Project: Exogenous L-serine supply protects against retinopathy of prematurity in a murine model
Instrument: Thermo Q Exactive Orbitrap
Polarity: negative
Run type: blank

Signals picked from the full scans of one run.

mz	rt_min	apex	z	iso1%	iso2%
154.981	19.17	1.6e4	-	-	-
76.981	19.17	1.3e4	-	-	-
178.982	19.19	4.4e4	-	-	-
119.039	19.19	1.7e4	-	-	-
207.829	19.19	7.6e3	-	-	-
228.914	19.21	1.3e4	-	-	-
78.365	19.21	7.3e3	-	-	-
88.466	19.21	6.4e3	-	-	-
244.960	19.24	2.8e4	-	-	-
121.020	19.24	8.9e3	-	-	-
88.987	19.24	6.3e3	-	-	-
203.833	19.26	1.8e4	-	-	-
102.055	19.26	8.5e3	-	-	-
84.458	19.26	6.9e3	-	-	-
354.865	19.26	6.6e3	-	-	-
136.935	19.28	2.0e4	-	-	-
147.028	19.33	9.0e3	-	-	-
190.929	19.33	7.1e3	-	-	-
76.957	19.35	1.3e4	-	-	-
175.061	19.35	1.3e4	-	-	-
304.927	19.40	2.4e4	-	-	-
175.953	19.40	1.1e4	-	-	-
258.957	19.40	6.6e3	-	-	-
136.935	19.42	2.0e4	-	-	-
119.039	19.42	1.8e4	-	-	-
332.883	19.42	1.0e4	-	-	-
106.059	19.44	6.9e3	-	-	-
168.979	19.47	2.0e4	-	-	-
221.805	19.47	6.6e3	-	-	-
154.911	19.49	1.6e4	-	-	-
122.035	19.51	4.2e4	-	-	-
118.040	19.51	3.1e4	-	-	-
149.046	19.51	1.7e4	-	-	-
187.061	19.51	1.5e4	-	-	-
160.050	19.51	1.4e4	-	-	-
161.045	19.51	1.1e4	-	-	-
173.082	19.51	8.4e3	-	-	-
89.013	19.51	7.6e3	-	-	-
135.030	19.51	7.5e3	-	-	-
162.077	19.51	7.1e3	-	-	-
119.060	19.51	6.8e3	-	-	-
241.083	19.51	6.6e3	-	-	-
106.020	19.51	6.6e3	-	-	-
134.071	19.51	6.5e3	-	-	-
178.061	19.51	6.3e3	-	-	-
176.928	19.54	2.2e4	-	-	-
188.964	19.56	2.3e4	-	-	-
313.930	19.56	1.8e4	-	-	-
121.020	19.56	8.2e3	-	-	-
136.935	19.58	1.7e4	-	-	-
161.046	19.58	1.0e4	-	-	-
200.056	19.58	7.1e3	-	-	-
175.061	19.60	1.7e4	-	-	-
68.013	19.60	1.3e4	-	-	-
138.066	19.60	1.1e4	-	-	-
106.020	19.60	7.4e3	-	-	-
136.935	19.65	2.0e4	-	-	-
118.941	19.65	9.7e3	-	-	-
172.915	19.70	3.7e4	-	-	-
370.868	19.70	2.8e4	-	-	-
250.905	19.70	1.7e4	-	-	-
119.024	19.70	1.1e4	-	-	-
256.901	19.70	1.1e4	-	-	-
205.071	19.70	7.5e3	-	-	-
268.907	19.72	8.2e3	-	-	-
205.831	19.74	1.7e4	-	-	-
76.956	19.77	1.5e4	-	-	-
147.028	19.77	7.6e3	-	-	-
176.928	19.79	2.3e4	-	-	-
270.880	19.79	1.3e4	-	-	-
257.960	19.79	9.6e3	-	-	-
85.998	19.79	7.1e3	-	-	-
192.902	19.81	1.3e4	-	-	-
78.365	19.81	7.0e3	-	-	-
149.045	19.83	1.1e4	-	-	-
175.061	19.86	1.6e4	-	-	-
161.045	19.86	6.3e3	-	-	-
120.019	19.88	4.0e4	-	-	-
235.920	19.88	8.6e3	-	-	-
196.935	19.90	9.9e3	-	-	-
274.880	19.90	9.8e3	-	-	-
84.950	19.90	9.2e3	-	-	-
234.949	19.90	6.5e3	-	-	-
136.935	19.92	2.0e4	-	-	-
254.906	19.92	1.6e4	-	-	-
196.902	19.92	1.0e4	-	-	-
172.998	19.95	3.1e4	-	-	-
154.981	19.95	1.7e4	-	-	-
119.039	19.95	1.7e4	-	-	-
76.981	19.95	1.5e4	-	-	-
174.961	19.97	3.8e4	-	-	-
147.028	19.99	1.0e4	-	-	-
154.912	20.02	1.5e4	-	-	-
84.457	20.02	6.6e3	-	-	-
174.066	20.02	6.4e3	-	-	-
172.999	20.04	2.8e4	-	-	-
154.982	20.04	1.6e4	-	-	-
119.040	20.04	1.5e4	-	-	-
118.993	20.04	1.4e4	-	-	-
76.957	20.04	1.2e4	-	-	-
149.046	20.06	1.6e4	-	-	-
173.046	20.06	1.3e4	-	-	-
161.046	20.06	1.1e4	-	-	-
121.020	20.06	6.6e3	-	-	-
205.831	20.11	1.8e4	-	-	-
95.984	20.11	9.4e3	-	-	-
161.045	20.13	7.3e3	-	-	-
218.975	20.15	1.5e4	-	-	-
210.913	20.18	3.4e4	-	-	-
167.982	20.20	2.7e4	-	-	-
88.466	20.20	6.4e3	-	-	-
150.937	20.22	1.2e4	-	-	-
173.082	20.22	7.0e3	-	-	-
316.877	20.24	1.3e4	-	-	-
172.915	20.27	3.4e4	-	-	-
198.990	20.27	2.6e4	-	-	-
176.928	20.27	2.2e4	-	-	-
148.972	20.27	1.7e4	-	-	-
196.935	20.31	1.1e4	-	-	-
172.928	20.36	1.6e4	-	-	-
195.938	20.36	1.4e4	-	-	-
232.895	20.36	6.8e3	-	-	-
213.088	20.38	9.6e3	-	-	-
185.082	20.38	6.4e3	-	-	-
172.916	20.43	3.1e4	-	-	-
118.992	20.43	1.7e4	-	-	-
76.981	20.43	1.1e4	-	-	-
78.365	20.43	6.5e3	-	-	-
119.040	20.45	1.4e4	-	-	-
154.912	20.45	1.4e4	-	-	-
96.055	20.45	7.5e3	-	-	-
120.019	20.47	4.2e4	-	-	-
90.009	20.47	2.6e4	-	-	-
107.043	20.47	2.6e4	-	-	-
149.046	20.47	1.6e4	-	-	-
189.077	20.47	1.5e4	-	-	-
161.045	20.47	1.1e4	-	-	-
173.961	20.47	7.9e3	-	-	-
108.038	20.47	7.7e3	-	-	-
179.056	20.47	6.9e3	-	-	-
174.077	20.47	6.4e3	-	-	-
204.088	20.47	6.4e3	-	-	-
161.082	20.47	6.4e3	-	-	-
156.954	20.50	3.5e4	-	-	-
175.061	20.50	1.7e4	-	-	-
238.899	20.50	1.1e4	-	-	-
93.008	20.50	9.3e3	-	-	-
173.082	20.50	7.2e3	-	-	-
140.045	20.50	6.8e3	-	-	-
165.077	20.50	6.4e3	-	-	-
200.944	20.52	8.0e3	-	-	-
278.892	20.52	6.5e3	-	-	-
234.931	20.54	3.1e4	-	-	-
171.074	20.54	7.0e3	-	-	-
136.935	20.59	1.6e4	-	-	-
216.921	20.61	1.6e4	-	-	-
95.984	20.64	8.0e3	-	-	-
149.045	20.68	1.6e4	-	-	-
190.072	20.68	1.3e4	-	-	-
398.823	20.68	1.3e4	-	-	-
216.088	20.68	1.2e4	-	-	-
214.072	20.68	1.1e4	-	-	-
152.045	20.68	9.4e3	-	-	-
180.990	20.68	8.4e3	-	-	-
178.061	20.68	6.9e3	-	-	-
151.061	20.68	6.4e3	-	-	-
92.024	20.71	3.5e4	-	-	-
162.066	20.71	1.6e4	-	-	-
177.077	20.71	1.4e4	-	-	-
213.088	20.71	9.3e3	-	-	-
147.030	20.71	7.5e3	-	-	-
205.072	20.71	7.3e3	-	-	-
183.066	20.71	7.0e3	-	-	-
222.914	20.77	2.0e4	-	-	-
84.458	20.77	6.7e3	-	-	-
148.050	20.80	3.8e4	-	-	-
81.045	20.80	2.6e4	-	-	-
108.019	20.80	2.3e4	-	-	-
150.066	20.80	2.3e4	-	-	-
82.040	20.80	1.9e4	-	-	-
107.024	20.80	1.8e4	-	-	-
68.013	20.80	1.7e4	-	-	-
123.055	20.80	1.6e4	-	-	-
256.913	20.80	1.3e4	-	-	-
97.039	20.80	9.8e3	-	-	-
174.066	20.80	9.8e3	-	-	-
113.034	20.80	9.4e3	-	-	-
106.059	20.80	8.7e3	-	-	-
186.077	20.82	1.9e4	-	-	-
149.046	20.82	1.4e4	-	-	-
173.045	20.82	1.1e4	-	-	-
108.055	20.82	7.3e3	-	-	-
156.055	20.82	6.8e3	-	-	-
76.981	20.84	1.3e4	-	-	-
89.013	20.84	8.4e3	-	-	-
274.924	20.87	9.0e3	-	-	-
262.906	20.89	1.5e4	-	-	-
216.921	20.89	1.3e4	-	-	-
224.915	20.89	8.4e3	-	-	-
258.902	20.89	6.4e3	-	-	-
228.957	20.93	8.5e3	-	-	-
118.992	20.96	1.6e4	-	-	-
76.956	20.96	1.4e4	-	-	-
106.020	20.96	7.3e3	-	-	-
300.903	20.98	1.7e4	-	-	-
322.885	20.98	1.3e4	-	-	-
222.926	20.98	1.1e4	-	-	-
196.935	20.98	8.4e3	-	-	-
328.878	20.98	7.4e3	-	-	-
139.050	20.98	6.7e3	-	-	-
166.956	21.00	1.9e4	-	-	-
262.918	21.03	8.4e3	-	-	-
121.020	21.03	6.9e3	-	-	-
122.966	21.05	4.2e4	-	-	-
196.935	21.07	7.9e3	-	-	-
272.921	21.07	6.5e3	-	-	-
172.998	21.10	2.2e4	-	-	-
163.061	21.12	4.4e4	1	10	-
122.035	21.12	4.1e4	-	-	-
121.051	21.12	3.5e4	-	-	-
120.055	21.12	3.0e4	-	-	-
134.035	21.12	2.8e4	-	-	-
130.040	21.12	2.8e4	-	-	-
110.035	21.12	2.4e4	-	-	-
175.061	21.12	2.2e4	-	-	-
121.039	21.12	1.6e4	-	-	-
202.072	21.12	1.4e4	-	-	-
187.061	21.12	1.4e4	-	-	-
146.035	21.12	1.2e4	-	-	-
198.077	21.12	1.1e4	-	-	-
201.077	21.12	1.0e4	-	-	-
119.024	21.12	1.0e4	-	-	-
164.045	21.12	9.1e3	-	-	-
210.077	21.12	8.2e3	-	-	-
137.046	21.12	8.2e3	-	-	-
193.072	21.12	7.1e3	-	-	-
204.088	21.12	6.4e3	-	-	-
174.077	21.12	6.3e3	-	-	-
136.050	21.14	3.2e4	-	-	-
90.009	21.14	3.2e4	-	-	-
157.051	21.14	2.5e4	-	-	-
105.045	21.14	2.2e4	-	-	-
82.029	21.14	1.9e4	-	-	-
124.050	21.14	1.8e4	-	-	-
160.050	21.14	1.3e4	-	-	-
125.034	21.14	1.2e4	-	-	-
161.046	21.14	1.2e4	-	-	-
111.019	21.14	9.8e3	-	-	-
173.082	21.14	8.7e3	-	-	-
191.093	21.14	7.9e3	-	-	-
117.019	21.14	7.5e3	-	-	-
135.055	21.14	7.3e3	-	-	-
225.088	21.14	6.8e3	-	-	-
172.050	21.14	6.4e3	-	-	-
76.957	21.16	1.2e4	-	-	-
268.923	21.19	2.5e4	-	-	-
400.867	21.19	1.1e4	-	-	-
362.878	21.19	6.3e3	-	-	-
146.965	21.23	9.0e3	-	-	-
294.903	21.26	3.6e4	-	-	-
84.457	21.26	6.7e3	-	-	-
334.895	21.28	2.9e4	-	-	-
99.019	21.28	6.6e3	-	-	-
172.998	21.30	2.2e4	-	-	-
119.039	21.30	1.6e4	-	-	-
76.981	21.30	1.4e4	-	-	-
154.981	21.30	1.2e4	-	-	-
147.066	21.33	1.7e4	-	-	-
118.993	21.33	1.4e4	-	-	-
76.957	21.33	1.1e4	-	-	-
416.841	21.33	9.6e3	-	-	-
149.046	21.35	1.8e4	-	-	-
116.024	21.35	1.0e4	-	-	-
166.061	21.35	9.1e3	-	-	-
344.864	21.35	8.0e3	-	-	-
106.060	21.35	7.9e3	-	-	-
310.877	21.37	3.8e4	-	-	-
350.869	21.37	2.2e4	-	-	-
338.859	21.37	9.0e3	-	-	-
284.897	21.37	6.8e3	-	-	-
432.815	21.39	1.1e4	-	-	-
94.996	21.42	4.4e4	-	-	-
95.984	21.42	3.5e4	-	-	-
150.946	21.42	9.2e3	-	-	-
238.887	21.42	8.0e3	-	-	-
205.072	21.42	7.8e3	-	-	-
354.832	21.42	7.3e3	-	-	-
294.866	21.44	7.6e3	-	-	-
332.851	21.44	7.6e3	-	-	-
376.812	21.44	7.3e3	-	-	-
254.874	21.46	1.6e4	-	-	-
192.902	21.46	8.6e3	-	-	-
98.035	21.46	7.2e3	-	-	-
119.039	21.49	1.4e4	-	-	-
188.056	21.49	1.1e4	-	-	-
188.902	21.49	7.7e3	-	-	-
84.456	21.49	6.6e3	-	-	-
270.848	21.51	1.6e4	-	-	-
292.827	21.53	1.9e4	-	-	-
374.772	21.53	1.5e4	-	-	-
95.024	21.53	1.5e4	-	-	-
336.816	21.53	1.4e4	-	-	-
416.763	21.53	7.1e3	-	-	-
310.840	21.53	6.5e3	-	-	-
358.799	21.56	4.0e4	-	-	-
120.019	21.56	3.4e4	-	-	-
360.797	21.56	1.3e4	-	-	-
496.711	21.56	1.1e4	-	-	-
137.034	21.56	1.0e4	-	-	-
204.938	21.56	9.3e3	-	-	-
191.056	21.56	8.8e3	-	-	-
294.825	21.56	7.7e3	-	-	-
183.066	21.56	6.7e3	-	-	-
238.858	21.58	3.0e4	-	-	-
398.791	21.58	2.4e4	-	-	-
480.737	21.58	1.6e4	-	-	-
414.765	21.58	1.4e4	-	-	-
400.789	21.58	8.2e3	-	-	-
117.953	21.58	7.7e3	-	-	-
442.781	21.58	6.5e3	-	-	-
464.763	21.60	2.2e4	-	-	-
97.983	21.60	2.1e4	-	-	-
200.902	21.60	1.6e4	-	-	-
344.823	21.60	1.5e4	-	-	-
278.851	21.60	1.3e4	-	-	-
118.962	21.60	1.1e4	-	-	-
260.905	21.60	7.6e3	-	-	-
174.982	21.60	6.7e3	-	-	-
520.729	21.60	6.6e3	-	-	-
320.842	21.63	1.8e4	-	-	-
504.756	21.63	8.7e3	-	-	-
76.981	21.63	7.6e3	-	-	-
121.020	21.63	7.2e3	-	-	-
570.727	21.65	9.9e3	-	-	-
450.787	21.65	8.6e3	-	-	-
156.912	21.65	7.7e3	-	-	-
501.771	21.65	6.5e3	-	-	-
448.789	21.67	3.9e4	-	-	-
488.781	21.67	1.7e4	-	-	-
554.753	21.67	1.4e4	-	-	-
183.964	21.67	1.2e4	-	-	-
440.802	21.67	1.1e4	-	-	-
676.692	21.67	1.0e4	-	-	-
532.771	21.67	1.0e4	-	-	-
627.731	21.67	7.1e3	-	-	-
116.981	21.70	1.6e4	-	-	-
130.974	21.70	1.3e4	-	-	-
282.887	21.70	7.8e3	-	-	-
101.005	21.70	7.2e3	-	-	-
100.965	21.72	1.2e4	-	-	-
74.967	21.72	1.2e4	-	-	-
138.969	21.72	9.0e3	-	-	-
82.973	21.72	8.2e3	-	-	-
100.000	21.72	6.8e3	-	-	-
433.815	21.72	6.4e3	-	-	-
101.003	21.75	1.7e4	-	-	-
652.731	21.75	9.4e3	-	-	-
766.681	21.75	8.2e3	-	-	-
187.865	21.75	8.0e3	-	-	-
196.905	21.75	7.5e3	-	-	-
69.899	21.75	6.4e3	-	-	-
140.938	21.77	4.2e4	-	-	-
382.817	21.77	3.8e4	-	-	-
304.869	21.77	3.7e4	-	-	-
522.805	21.77	2.8e4	-	-	-
162.996	21.77	2.6e4	-	-	-
363.859	21.77	2.4e4	-	-	-
162.922	21.77	2.3e4	-	-	-
122.991	21.77	1.9e4	-	-	-
82.973	21.77	1.8e4	-	-	-
204.965	21.77	1.7e4	-	-	-
122.942	21.77	1.7e4	-	-	-
222.914	21.77	1.6e4	-	-	-
371.845	21.77	1.5e4	-	-	-
204.860	21.77	1.4e4	-	-	-
383.855	21.77	1.4e4	-	-	-
578.772	21.77	1.4e4	-	-	-
141.972	21.77	1.3e4	-	-	-
188.985	21.77	1.3e4	-	-	-
202.998	21.77	1.2e4	-	-	-
591.762	21.77	1.1e4	-	-	-
603.771	21.77	1.1e4	-	-	-
228.993	21.77	1.0e4	-	-	-
477.810	21.77	1.0e4	-	-	-
583.774	21.77	8.7e3	-	-	-
178.976	21.77	8.7e3	-	-	-
594.746	21.77	8.3e3	-	-	-
244.974	21.77	8.2e3	-	-	-
158.949	21.77	7.4e3	-	-	-
161.956	21.77	7.3e3	-	-	-
705.713	21.77	7.3e3	-	-	-
166.995	21.77	6.8e3	-	-	-
178.890	21.77	6.7e3	-	-	-
456.833	21.80	4.1e4	-	-	-
202.951	21.80	3.6e4	-	-	-
472.807	21.80	3.4e4	-	-	-
424.828	21.80	2.9e4	1	26	-
538.779	21.80	2.7e4	-	-	-
156.942	21.80	2.5e4	3	22	-
440.859	21.80	2.1e4	-	-	-
